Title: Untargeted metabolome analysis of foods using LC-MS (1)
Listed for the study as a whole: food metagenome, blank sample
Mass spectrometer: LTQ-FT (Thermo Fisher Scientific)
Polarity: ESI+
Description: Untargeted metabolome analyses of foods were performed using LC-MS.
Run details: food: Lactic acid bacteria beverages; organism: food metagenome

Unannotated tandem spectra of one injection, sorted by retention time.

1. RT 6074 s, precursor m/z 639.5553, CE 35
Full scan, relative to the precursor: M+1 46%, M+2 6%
MZ | relative abundance
268.7296 | 6
287.3331 | 6
288.9742 | 7
369.3130 | 9
371.2579 | 11
389.3127 | 37
406.7737 | 21
435.4924 | 5
447.8384 | 5
467.1340 | 8
582.5320 | 11
583.3401 | 19
589.9929 | 7
603.7228 | 6
609.3987 | 5
611.6229 | 38
621.5328 | 100
622.3799 | 15

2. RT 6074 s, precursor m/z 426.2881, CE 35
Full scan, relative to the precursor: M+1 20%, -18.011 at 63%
MZ | relative abundance
155.0817 | 4
339.2252 | 15
357.3659 | 29
380.8600 | 6
391.1821 | 11
395.4197 | 5
398.4842 | 26
399.4175 | 29
408.1617 | 100
409.3043 | 13

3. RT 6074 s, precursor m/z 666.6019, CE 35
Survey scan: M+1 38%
MZ | relative abundance
311.2450 | 27
337.8756 | 32
344.0186 | 27
373.3671 | 52
388.1455 | 26
410.1983 | 49
411.2720 | 38
555.4567 | 35
571.2935 | 24
594.5906 | 100
603.6434 | 42
610.3898 | 33
613.7982 | 38
617.5213 | 47
639.3405 | 43
648.2286 | 71
648.9166 | 67
649.9023 | 39

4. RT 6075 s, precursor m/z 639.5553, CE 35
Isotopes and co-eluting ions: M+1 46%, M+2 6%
MZ | relative abundance
215.0866 | 11
369.2518 | 41
370.3131 | 14
371.4451 | 30
372.2236 | 16
387.2869 | 10
389.3611 | 55
390.3101 | 22
399.4730 | 21
406.9967 | 11
407.6788 | 15
526.0253 | 12
562.9666 | 12
611.9494 | 40
612.6305 | 48
621.4964 | 61
622.5107 | 100
623.4354 | 44

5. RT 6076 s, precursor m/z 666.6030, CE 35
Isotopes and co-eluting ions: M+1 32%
MZ | relative abundance
226.9739 | 16
311.6880 | 34
331.2873 | 17
350.1929 | 20
535.5513 | 31
539.3095 | 21
578.5903 | 17
579.9624 | 19
594.6313 | 57
599.7891 | 15
610.3688 | 47
617.3429 | 100
619.7828 | 31
623.6100 | 25
631.1038 | 51
635.5842 | 19
648.5507 | 36
649.6243 | 52

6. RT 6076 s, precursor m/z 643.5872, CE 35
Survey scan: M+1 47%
MZ | relative abundance
223.1925 | 27
236.9224 | 21
244.1817 | 23
264.3274 | 14
316.1425 | 40
380.1832 | 18
397.4655 | 12
452.4693 | 15
539.7821 | 51
569.3085 | 51
576.8320 | 41
607.0529 | 49
612.4184 | 100
625.4967 | 44
626.3231 | 80

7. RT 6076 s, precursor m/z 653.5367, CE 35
MZ | relative abundance
211.1852 | 5
247.1810 | 5
265.2584 | 9
371.1836 | 13
373.4618 | 8
383.2680 | 8
389.3085 | 8
401.2374 | 7
403.4681 | 7
425.1812 | 6
439.3554 | 24
443.4877 | 10
565.3040 | 6
591.3909 | 7
599.7247 | 28
611.2162 | 6
625.8174 | 5
635.5723 | 100

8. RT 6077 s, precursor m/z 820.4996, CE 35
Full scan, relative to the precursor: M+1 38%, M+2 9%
MZ | relative abundance
309.1238 | 4
311.1167 | 3
315.3685 | 3
463.0895 | 3
477.1335 | 2
479.0355 | 6
489.8578 | 3
505.2751 | 3
520.8304 | 4
595.0723 | 4
695.5378 | 3
699.3401 | 59
753.4880 | 3
779.0895 | 5
785.0967 | 6
801.8832 | 3
802.8138 | 13
803.4287 | 100

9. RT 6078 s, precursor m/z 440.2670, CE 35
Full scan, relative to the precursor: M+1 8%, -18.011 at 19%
MZ | relative abundance
142.9667 | 11
196.9806 | 17
276.9284 | 12
339.4008 | 16
346.6792 | 14
353.1851 | 26
365.2538 | 16
377.3743 | 11
387.2950 | 26
398.0669 | 20
399.3698 | 24
404.4377 | 16
405.3041 | 18
409.1759 | 23
410.1492 | 14
421.4934 | 54
422.1172 | 100
422.9313 | 77

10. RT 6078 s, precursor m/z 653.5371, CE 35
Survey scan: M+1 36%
MZ | relative abundance
201.0259 | 7
371.3554 | 5
401.4882 | 12
425.5001 | 17
455.4706 | 5
471.5385 | 13
519.2565 | 7
520.7142 | 6
534.1679 | 8
537.3654 | 9
585.3420 | 6
590.8297 | 6
597.6296 | 5
599.7376 | 15
607.4470 | 5
609.4341 | 11
618.4736 | 5
635.7543 | 100

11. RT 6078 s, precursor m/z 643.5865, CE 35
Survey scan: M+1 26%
MZ | relative abundance
287.1061 | 27
288.2207 | 16
321.1337 | 19
332.1955 | 11
374.7956 | 9
434.2494 | 12
455.4702 | 17
485.0621 | 16
498.4491 | 15
508.1246 | 8
522.8303 | 21
529.5695 | 17
573.0067 | 11
601.6267 | 12
607.4408 | 18
612.4918 | 22
625.0923 | 39
626.4401 | 100

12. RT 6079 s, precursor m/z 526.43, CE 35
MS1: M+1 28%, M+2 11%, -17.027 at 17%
MZ | relative abundance
176.8686 | 2
309.0496 | 3
327.2159 | 10
461.9731 | 5
477.3130 | 2
495.0503 | 8
508.7276 | 27
509.3383 | 100

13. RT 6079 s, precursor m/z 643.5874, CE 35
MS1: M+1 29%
MZ | relative abundance
287.1040 | 14
288.0218 | 15
363.8471 | 24
433.8527 | 4
439.0464 | 8
492.0139 | 6
513.4327 | 6
578.6608 | 7
597.4464 | 35
607.7842 | 30
612.4390 | 20
625.9540 | 100
641.1407 | 7

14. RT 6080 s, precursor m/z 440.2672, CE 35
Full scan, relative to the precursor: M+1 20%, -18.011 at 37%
MZ | relative abundance
158.8018 | 6
165.0269 | 6
193.1617 | 5
202.0620 | 6
243.3016 | 6
265.2513 | 6
270.3032 | 5
351.1107 | 8
353.1124 | 13
355.2741 | 5
377.1961 | 6
387.2811 | 8
390.4365 | 8
405.1463 | 19
409.1610 | 6
412.4949 | 6
422.0985 | 100
423.1744 | 15

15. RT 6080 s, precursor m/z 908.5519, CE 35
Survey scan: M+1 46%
MZ | relative abundance
357.1277 | 6
477.3890 | 8
497.7515 | 3
504.6601 | 3
573.7019 | 5
600.9299 | 4
609.3734 | 5
656.9262 | 3
671.0247 | 4
683.3565 | 7
698.5432 | 10
787.4326 | 30
847.3008 | 4
873.2220 | 3
889.6073 | 5
891.3043 | 100
893.6003 | 3
901.4337 | 3

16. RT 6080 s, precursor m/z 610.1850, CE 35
MZ | relative abundance
220.9410 | 10
264.3099 | 3
267.0683 | 26
281.1442 | 10
285.2136 | 3
327.3124 | 3
355.1117 | 100
371.0084 | 11
413.2295 | 3
414.9858 | 3
501.7375 | 4
529.2736 | 4
531.8041 | 3
567.1693 | 3
577.1064 | 3
579.5842 | 4
591.4230 | 27
592.3904 | 10

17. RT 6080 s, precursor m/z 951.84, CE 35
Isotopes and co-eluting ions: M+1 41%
MZ | relative abundance
352.2929 | 2
431.1333 | 14
559.4610 | 4
618.3611 | 3
649.6992 | 5
651.3261 | 8
679.6116 | 2
689.8251 | 5
698.8135 | 5
846.7232 | 2
855.9888 | 2
884.1628 | 4
884.8831 | 2
920.3704 | 8
921.3328 | 4
933.8108 | 17
934.5571 | 5
935.9694 | 100

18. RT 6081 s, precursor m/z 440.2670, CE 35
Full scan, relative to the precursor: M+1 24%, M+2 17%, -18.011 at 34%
MZ | relative abundance
131.0329 | 10
202.8484 | 14
227.2164 | 8
312.3801 | 24
338.9440 | 18
345.9228 | 18
357.2790 | 33
365.9820 | 12
371.6630 | 8
373.4317 | 14
387.0237 | 28
392.3293 | 8
404.1642 | 18
404.8013 | 22
412.4525 | 11
421.7608 | 100
422.4090 | 71
433.3657 | 10

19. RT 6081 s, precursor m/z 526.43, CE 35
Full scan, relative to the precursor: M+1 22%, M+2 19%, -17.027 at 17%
MZ | relative abundance
315.3748 | 3
327.2098 | 6
421.3801 | 3
477.4638 | 5
495.3217 | 3
508.7922 | 24
509.4230 | 100

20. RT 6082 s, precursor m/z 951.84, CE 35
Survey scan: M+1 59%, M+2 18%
MZ | relative abundance
431.1082 | 13
447.3921 | 7
493.4539 | 5
562.1766 | 4
701.0873 | 5
722.6329 | 7
743.2374 | 7
768.8587 | 8
779.6621 | 4
812.8450 | 6
820.5492 | 6
839.0851 | 6
877.6356 | 4
885.2490 | 8
916.2702 | 7
933.6890 | 11
935.7585 | 100
936.4573 | 9

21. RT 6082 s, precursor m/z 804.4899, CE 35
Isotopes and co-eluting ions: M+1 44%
MZ | relative abundance
309.1642 | 6
339.0875 | 6
380.2916 | 16
415.4594 | 5
443.1837 | 3
518.3305 | 5
569.5250 | 3
639.0601 | 11
642.9136 | 6
683.2222 | 28
685.9239 | 7
700.3129 | 10
744.8742 | 7
761.4637 | 4
769.3463 | 5
785.8630 | 14
787.1288 | 100
787.8488 | 4

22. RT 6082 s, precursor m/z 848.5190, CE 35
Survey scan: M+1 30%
MZ | relative abundance
357.2997 | 12
373.2256 | 17
417.4214 | 7
432.2386 | 10
551.1419 | 9
581.2463 | 8
595.7676 | 15
692.0174 | 7
697.5255 | 6
699.8721 | 19
708.8381 | 9
716.4029 | 8
727.1608 | 17
730.1364 | 7
762.6237 | 5
770.9400 | 5
787.4932 | 5
831.4501 | 100

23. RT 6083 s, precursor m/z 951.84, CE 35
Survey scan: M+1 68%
MZ | relative abundance
327.3232 | 5
430.9415 | 20
449.0062 | 4
530.8088 | 8
534.5175 | 5
566.2870 | 6
609.0198 | 4
626.3701 | 5
681.6675 | 7
683.4205 | 6
697.2209 | 6
700.3179 | 4
701.6735 | 7
723.0844 | 6
757.2975 | 4
923.6876 | 6
933.4196 | 13
935.8332 | 100

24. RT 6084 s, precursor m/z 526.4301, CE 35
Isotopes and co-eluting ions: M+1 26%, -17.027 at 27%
MZ | relative abundance
177.1873 | 3
286.8506 | 2
315.2153 | 6
327.2297 | 7
477.3467 | 5
495.5085 | 3
509.2182 | 100

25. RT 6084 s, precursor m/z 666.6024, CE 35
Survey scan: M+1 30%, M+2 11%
MZ | relative abundance
265.0419 | 22
311.3253 | 59
314.2910 | 70
415.3735 | 22
425.2150 | 38
427.1359 | 50
443.0586 | 20
461.3542 | 27
540.1298 | 18
594.0242 | 27
597.0225 | 100
600.5735 | 21
607.1076 | 21
611.0684 | 32
619.8055 | 24
642.6194 | 15
649.5700 | 52
650.7332 | 29

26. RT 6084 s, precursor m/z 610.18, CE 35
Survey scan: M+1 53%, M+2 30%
MZ | relative abundance
221.0884 | 8
249.1436 | 7
267.1572 | 17
281.1634 | 9
327.1733 | 5
328.3957 | 4
348.1495 | 4
355.1033 | 100
370.8407 | 5
405.8658 | 4
435.2315 | 3
491.3633 | 4
532.6015 | 3
547.3336 | 3
573.7859 | 3
591.3437 | 25
592.5139 | 21
593.1661 | 3

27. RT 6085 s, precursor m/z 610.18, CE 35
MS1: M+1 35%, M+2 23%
MZ | relative abundance
220.9938 | 3
267.0519 | 21
281.2396 | 11
284.8455 | 3
307.3097 | 3
355.1052 | 100
359.4208 | 4
371.0939 | 8
415.1176 | 8
428.4559 | 3
543.4722 | 4
551.5358 | 4
561.3972 | 10
573.4158 | 6
578.4422 | 6
591.5444 | 26
592.2064 | 9
592.8339 | 13

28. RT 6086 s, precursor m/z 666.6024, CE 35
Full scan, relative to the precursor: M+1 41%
MZ | relative abundance
261.2925 | 47
457.3165 | 36
469.3940 | 11
553.6773 | 17
557.9302 | 22
559.4044 | 14
592.9171 | 19
597.4627 | 13
600.3092 | 21
618.7213 | 31
621.6279 | 46
624.0169 | 17
625.4164 | 18
626.4786 | 15
631.2959 | 14
632.4019 | 17
643.0345 | 26
649.6526 | 100

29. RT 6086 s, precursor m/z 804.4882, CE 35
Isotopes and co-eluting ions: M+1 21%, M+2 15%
MZ | relative abundance
251.2913 | 3
253.2397 | 8
373.1675 | 6
416.9068 | 2
463.9283 | 3
471.6960 | 6
491.0378 | 8
523.2157 | 4
536.9445 | 11
546.7285 | 4
570.4542 | 4
577.2828 | 4
593.0665 | 5
653.2147 | 6
683.4623 | 8
716.2787 | 13
769.3047 | 10
787.3745 | 100

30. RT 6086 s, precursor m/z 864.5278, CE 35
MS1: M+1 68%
MZ | relative abundance
311.1851 | 4
329.2414 | 12
373.2867 | 5
417.2689 | 6
475.4324 | 4
477.0934 | 5
479.0485 | 4
567.4073 | 7
595.1443 | 5
639.3989 | 7
653.0585 | 5
655.0909 | 5
743.4653 | 38
803.5513 | 5
814.2773 | 4
832.3942 | 6
846.2919 | 15
847.2783 | 100
